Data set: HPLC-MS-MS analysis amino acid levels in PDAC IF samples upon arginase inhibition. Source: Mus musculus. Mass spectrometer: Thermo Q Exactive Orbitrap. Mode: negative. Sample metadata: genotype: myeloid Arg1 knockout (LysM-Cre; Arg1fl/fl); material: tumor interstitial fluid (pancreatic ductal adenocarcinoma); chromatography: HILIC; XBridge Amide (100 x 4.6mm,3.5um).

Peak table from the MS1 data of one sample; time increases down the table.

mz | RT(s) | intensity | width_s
306.0497 | 548 | 3.6e4 | 10
155.0830 | 548 | 2.1e4 | 9
162.0701 | 550 | 6.1e5 | 9
162.0764 | 550 | 2.1e5 | 10
242.0702 | 550 | 1.9e5 | 6
227.0593 | 550 | 1.8e5 | 6
272.0653 | 550 | 1.5e5 | 12
154.0688 | 550 | 1.2e5 | 6
387.1147 | 550 | 9.9e4 | 10
322.1037 | 550 | 8.9e4 | 12
154.0677 | 550 | 8.5e4 | 7
251.0408 | 550 | 7.5e4 | 7
118.0802 | 550 | 6.9e4 | 9
148.0614 | 550 | 6.0e4 | 19
166.9838 | 550 | 5.5e4 | 13
154.1140 | 550 | 4.8e4 | 6
190.0357 | 550 | 4.7e4 | 6
116.0254 | 550 | 4.0e4 | 20
132.0666 | 550 | 3.8e4 | 10
177.9679 | 550 | 3.6e4 | 9
271.9996 | 550 | 3.5e4 | 7
121.0392 | 550 | 3.3e4 | 30
118.0411 | 550 | 2.7e4 | 17
221.0666 | 551 | 3.1e5 | 15
229.0229 | 551 | 2.2e5 | 12
181.0718 | 551 | 1.1e5 | 7
247.0337 | 551 | 9.1e4 | 7
263.0771 | 551 | 8.6e4 | 10
279.0802 | 551 | 8.4e4 | 13
120.0166 | 551 | 8.3e4 | 7
444.0330 | 551 | 6.9e4 | 13
347.0403 | 551 | 6.5e4 | 15
164.0117 | 551 | 5.9e4 | 7
180.0377 | 551 | 5.3e4 | 29
263.0664 | 551 | 5.1e4 | 7
190.0456 | 551 | 4.7e4 | 13
61.0202 | 551 | 4.5e4 | 12
197.0488 | 551 | 4.0e4 | 7
276.0786 | 551 | 3.6e4 | 7
96.9599 | 553 | 6.5e5 | 4
206.0193 | 553 | 3.7e5 | 10
261.0502 | 553 | 2.8e5 | 10
375.0594 | 553 | 2.8e5 | 10
252.0391 | 553 | 2.6e5 | 10
329.0306 | 553 | 2.5e5 | 10
221.0307 | 553 | 2.3e5 | 6
268.9833 | 553 | 2.0e5 | 13
265.0747 | 553 | 2.0e5 | 10
266.9676 | 553 | 1.7e5 | 13
499.1069 | 553 | 1.7e5 | 9
281.0876 | 553 | 1.6e5 | 10
300.0490 | 553 | 1.4e5 | 15
439.0863 | 553 | 1.4e5 | 10
69.0094 | 553 | 1.2e5 | 91
360.9849 | 553 | 1.1e5 | 12
473.0363 | 553 | 1.0e5 | 7
326.9891 | 553 | 1.0e5 | 16
366.9841 | 553 | 9.8e4 | 23
314.9799 | 553 | 8.4e4 | 17
364.9454 | 553 | 7.9e4 | 15
216.0279 | 553 | 6.0e4 | 12
370.0428 | 553 | 5.6e4 | 7
366.9607 | 553 | 5.4e4 | 15
217.0117 | 553 | 5.2e4 | 7
319.0436 | 553 | 5.0e4 | 9
299.9893 | 553 | 4.9e4 | 6
326.9997 | 553 | 3.6e4 | 7
137.0274 | 553 | 3.6e4 | 12
377.0582 | 553 | 3.4e4 | 7
172.0018 | 554 | 1.8e5 | 17
421.0060 | 554 | 7.2e4 | 10
267.9630 | 554 | 5.9e4 | 17
397.9669 | 554 | 4.9e4 | 9
330.8798 | 554 | 4.1e4 | 10
289.9950 | 554 | 3.5e4 | 10
281.9787 | 554 | 3.1e4 | 9
88.6347 | 554 | 3.1e4 | 12
98.9558 | 555 | 4.0e4 | 9
194.9369 | 557 | 2.1e5 | 9
330.8700 | 557 | 1.7e5 | 9
428.8469 | 557 | 8.9e4 | 7
232.8931 | 557 | 8.4e4 | 9
156.0789 | 557 | 7.3e4 | 17
410.9094 | 557 | 4.7e4 | 10
89.0372 | 557 | 4.7e4 | 32
312.9328 | 557 | 4.5e4 | 9
292.9142 | 557 | 4.4e4 | 6
398.0276 | 557 | 2.9e4 | 12
333.0593 | 558 | 3.3e5 | 9
157.0014 | 558 | 2.4e5 | 17
156.5808 | 558 | 1.4e5 | 7
275.0883 | 558 | 1.3e5 | 10
330.8979 | 558 | 8.8e4 | 12
143.9705 | 558 | 8.2e4 | 14
128.9595 | 558 | 7.6e4 | 12
428.8747 | 558 | 7.2e4 | 7
438.9047 | 558 | 5.4e4 | 7
332.8676 | 558 | 5.2e4 | 7
158.9700 | 558 | 5.0e4 | 10
404.9164 | 558 | 4.7e4 | 10
